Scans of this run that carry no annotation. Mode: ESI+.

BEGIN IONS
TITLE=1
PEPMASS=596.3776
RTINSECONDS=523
200.9516 111
326.8971 16
337.3029 14
495.3079 14
495.8232 18
596.3778 999
END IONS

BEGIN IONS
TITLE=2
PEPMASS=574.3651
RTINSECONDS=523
337.3029 7
574.3644 999
END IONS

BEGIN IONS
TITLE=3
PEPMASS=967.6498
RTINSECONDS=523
90.9762 7
158.9619 23
200.9512 7
216.9205 11
226.9508 52
311.3000 12
352.9028 15
368.8863 7
420.8941 14
488.8844 11
556.8767 17
925.5545 12
944.5674 9
964.0779 9
965.6060 17
966.1117 8
967.6478 999
END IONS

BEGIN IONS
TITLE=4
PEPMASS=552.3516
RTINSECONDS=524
216.9186 7
337.3070 16
550.6238 19
552.3519 999
END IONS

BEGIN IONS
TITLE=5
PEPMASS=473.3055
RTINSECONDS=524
200.9494 368
473.3049 999
END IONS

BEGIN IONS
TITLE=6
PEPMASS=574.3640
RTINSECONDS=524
128.9550 68
200.9480 55
571.3499 61
574.3643 999
END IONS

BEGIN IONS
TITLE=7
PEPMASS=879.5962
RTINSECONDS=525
877.5813 9
879.5960 999
END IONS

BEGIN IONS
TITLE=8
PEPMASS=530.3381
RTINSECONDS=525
200.9509 22
337.3088 10
338.3045 7
530.3375 999
END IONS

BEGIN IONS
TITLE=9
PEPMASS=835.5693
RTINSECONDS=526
226.9495 5
833.5543 42
835.5691 999
END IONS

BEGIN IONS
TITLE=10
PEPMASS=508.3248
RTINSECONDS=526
133.0866 6
283.2592 6
337.3068 14
508.3257 999
END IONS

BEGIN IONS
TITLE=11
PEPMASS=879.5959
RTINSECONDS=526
90.9752 22
158.9619 21
200.9496 66
218.9204 19
226.9466 37
336.9207 34
352.8949 14
404.9131 21
538.7905 12
680.7479 17
837.8503 12
852.8626 13
853.2014 18
876.5486 28
877.0536 15
877.5780 20
879.5945 999
END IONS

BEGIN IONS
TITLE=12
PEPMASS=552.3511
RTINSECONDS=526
90.9749 223
216.9205 214
486.3160 283
550.6255 854
552.3505 999
END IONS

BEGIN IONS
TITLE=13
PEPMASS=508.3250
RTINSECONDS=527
283.2680 19
505.3406 17
508.3237 999
END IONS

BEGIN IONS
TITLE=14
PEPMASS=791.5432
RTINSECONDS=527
789.5273 52
791.5429 999
END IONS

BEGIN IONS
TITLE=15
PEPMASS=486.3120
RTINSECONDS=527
158.9633 135
184.8861 80
216.9168 38
226.9510 37
228.2287 67
283.2566 66
483.2926 39
486.3112 999
END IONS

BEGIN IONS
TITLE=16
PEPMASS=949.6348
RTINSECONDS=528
158.9633 5
200.9485 7
226.9483 9
336.9232 6
949.6357 999
END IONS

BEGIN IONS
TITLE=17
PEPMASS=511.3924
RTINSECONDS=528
90.9767 52
228.2308 48
256.2604 93
257.2674 47
283.2616 68
508.3236 178
508.8269 257
509.2529 52
509.3262 61
509.8367 50
511.3930 999
END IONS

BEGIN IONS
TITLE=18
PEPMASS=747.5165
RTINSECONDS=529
200.9493 12
747.5158 999
END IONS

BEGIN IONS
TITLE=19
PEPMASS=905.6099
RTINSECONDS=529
226.9490 9
905.6089 999
END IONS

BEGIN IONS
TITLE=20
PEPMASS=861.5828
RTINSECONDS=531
200.9507 6
226.9491 12
837.5099 12
837.8436 13
838.1756 6
861.5827 999
END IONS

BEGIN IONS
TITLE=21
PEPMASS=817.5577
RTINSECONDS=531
226.9489 7
817.5569 999
END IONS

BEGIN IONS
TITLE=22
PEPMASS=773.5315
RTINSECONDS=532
226.9482 11
773.5308 999
END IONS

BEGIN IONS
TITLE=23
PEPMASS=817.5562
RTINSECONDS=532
133.0868 7
216.9202 15
218.9164 6
226.9484 9
310.9235 11
336.9314 7
410.8533 10
739.7953 7
752.5211 6
768.7991 11
769.1281 9
784.9886 6
786.4992 6
793.4799 47
793.8131 34
794.1541 14
798.1566 8
813.8384 7
813.9769 6
815.5413 10
817.5559 999
END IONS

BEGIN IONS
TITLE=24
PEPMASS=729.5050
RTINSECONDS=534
729.5046 999
END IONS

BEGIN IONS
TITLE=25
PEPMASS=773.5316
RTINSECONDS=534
90.9759 17
158.9635 38
200.9502 21
226.9498 125
232.9121 15
307.2599 17
336.9225 15
362.9216 30
368.8809 33
378.9095 18
430.9064 27
439.2106 22
725.1153 18
741.4540 16
749.4584 37
749.7939 28
754.1277 22
754.4678 41
754.7979 20
769.8012 19
771.4606 16
773.5302 999
END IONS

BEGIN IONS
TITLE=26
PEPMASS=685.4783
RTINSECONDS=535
158.9629 6
216.9193 9
226.9466 10
683.4526 5
685.4781 999
END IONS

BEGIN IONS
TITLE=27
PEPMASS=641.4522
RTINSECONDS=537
184.8812 13
242.8431 16
283.2607 53
307.2569 14
308.2595 13
311.2939 31
331.1668 14
626.6295 13
626.8810 12
638.3836 18
638.4318 23
638.5989 22
639.3948 21
639.6076 26
641.4526 999
END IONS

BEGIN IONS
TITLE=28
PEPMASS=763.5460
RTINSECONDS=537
158.9613 36
200.9486 50
216.9196 81
218.9140 30
226.9471 241
307.2594 23
352.8967 59
354.8905 33
368.8762 21
420.8734 20
730.4780 40
730.9818 49
731.9896 19
739.4504 89
739.7846 164
740.1201 63
760.4499 24
761.5214 36
763.5474 999
END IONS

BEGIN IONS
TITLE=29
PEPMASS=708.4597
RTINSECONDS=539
174.9509 101
200.9507 126
218.9149 62
226.9463 154
232.9057 100
300.8905 59
310.8343 61
310.9218 81
676.4349 84
705.4270 65
706.4489 109
706.9395 136
708.4563 999
END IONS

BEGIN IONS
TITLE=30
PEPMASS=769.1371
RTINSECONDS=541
90.9745 40
158.9617 89
200.9512 67
216.9221 36
226.9482 226
232.9080 33
307.2600 59
310.8320 29
362.9182 45
394.8726 30
430.8373 30
430.9100 53
562.8071 36
573.3618 28
669.3927 29
669.7327 78
670.0494 49
670.3712 32
698.4401 31
724.7762 166
725.1070 77
725.4382 70
725.7873 35
765.4794 38
766.4529 32
766.9763 45
767.4686 51
769.1381 999
END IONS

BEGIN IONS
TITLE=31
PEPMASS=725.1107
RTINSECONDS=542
90.9755 24
158.9614 28
200.9459 34
216.9187 24
226.9488 54
320.8628 18
625.3607 85
625.6920 91
626.0211 36
626.3705 24
681.0845 22
681.4140 23
686.4242 19
722.4701 17
722.9578 18
723.4531 29
725.1091 999
END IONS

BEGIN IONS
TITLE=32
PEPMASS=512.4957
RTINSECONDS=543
88.0738 34
90.9768 33
102.0890 70
184.8870 54
226.9492 31
228.2292 45
229.2304 27
242.8434 43
255.2296 33
256.2599 999
257.2633 131
272.2494 21
274.2705 63
283.2590 800
284.2617 162
510.3351 212
510.8438 95
512.4965 946
END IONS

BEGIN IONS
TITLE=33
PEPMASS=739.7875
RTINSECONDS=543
144.0734 18
158.9610 32
200.9491 102
216.9215 29
218.9146 23
226.9479 78
263.2316 19
264.9189 25
307.2592 41
336.8377 25
404.9174 18
453.3060 32
629.4230 18
640.0370 43
640.3713 61
640.7013 33
695.4196 44
695.7635 106
696.0950 37
696.4418 32
696.7695 31
706.4368 50
706.9330 24
708.4594 23
736.2336 20
737.4705 21
739.7874 999
END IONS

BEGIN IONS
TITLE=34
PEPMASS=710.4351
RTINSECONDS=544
90.9762 17
158.9620 16
184.8828 18
200.9466 85
216.9224 16
226.9439 18
307.2538 22
321.2313 19
368.8816 16
436.8707 14
541.3484 15
610.6843 74
611.0225 88
611.3551 59
611.6882 23
666.0691 37
666.4048 30
666.7451 15
675.4197 15
676.4330 32
695.4119 15
695.7610 22
706.9346 61
707.3821 17
707.4460 165
707.9463 66
708.1743 14
708.4545 193
710.4352 999
END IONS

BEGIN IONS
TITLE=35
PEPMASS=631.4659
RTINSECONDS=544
158.9605 94
200.9545 21
226.8726 34
226.9467 110
227.1965 27
294.8600 31
628.3903 62
629.3812 21
629.6279 29
631.4637 999
END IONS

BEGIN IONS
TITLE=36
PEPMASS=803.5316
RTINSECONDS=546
158.9605 82
171.0024 43
189.0176 37
200.9501 142
226.9482 250
294.9279 41
301.1385 93
302.1386 39
326.9028 47
336.9172 87
394.8850 36
396.8865 40
404.9046 50
413.2591 999
414.2632 354
415.2664 40
446.8975 36
462.8714 42
556.8707 41
754.7899 38
767.4895 45
774.4947 50
783.8077 38
803.5408 146
END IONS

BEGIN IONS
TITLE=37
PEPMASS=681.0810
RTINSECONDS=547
133.0827 26
158.9637 78
200.9492 69
202.9510 32
216.9190 76
218.9177 26
226.9447 48
346.7775 33
409.3021 30
497.3420 35
541.3480 26
581.3369 41
585.3940 28
636.7241 63
666.0731 36
666.3997 28
678.4342 41
679.3918 29
681.0852 999
END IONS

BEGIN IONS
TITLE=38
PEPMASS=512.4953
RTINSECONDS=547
88.0749 47
102.0878 25
184.8887 73
228.2289 154
256.2592 965
257.2608 231
274.2699 88
283.2589 941
284.2599 151
311.2893 112
312.2926 25
313.2917 24
509.3275 29
512.4957 999
END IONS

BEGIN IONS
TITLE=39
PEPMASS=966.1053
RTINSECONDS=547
158.9605 32
200.9479 23
218.9140 13
226.9472 71
227.9482 11
294.9301 10
307.2541 10
336.9254 9
352.8966 14
362.9218 10
420.8904 26
488.8818 12
556.8727 19
624.8654 14
692.8256 11
816.4799 31
816.9711 27
817.4882 15
818.0002 10
899.5656 57
900.0693 47
900.5541 27
901.0704 16
928.5896 15
943.5885 8
963.6083 8
964.6003 9
966.1049 999
END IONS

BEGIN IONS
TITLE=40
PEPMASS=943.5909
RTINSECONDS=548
90.9744 13
133.0860 9
158.9592 30
200.9512 19
216.9171 11
226.9470 39
294.9388 6
307.2577 10
326.8912 8
336.9238 11
362.9152 6
548.7510 6
794.4740 40
794.9688 39
795.4656 18
856.5411 7
877.5492 38
878.0562 21
878.5474 11
906.5663 7
941.5864 14
943.5912 999
END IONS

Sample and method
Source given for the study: Marine Sediment
Mass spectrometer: impact
Study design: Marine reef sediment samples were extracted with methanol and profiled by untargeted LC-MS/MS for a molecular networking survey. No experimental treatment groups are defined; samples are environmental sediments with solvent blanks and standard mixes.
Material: marine reef sediment
Method: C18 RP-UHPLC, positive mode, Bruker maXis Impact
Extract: 50% methanol
Study: SEED Sediment Samples Dec 2018
Keywords: Marine Sediment, Reef, Soil
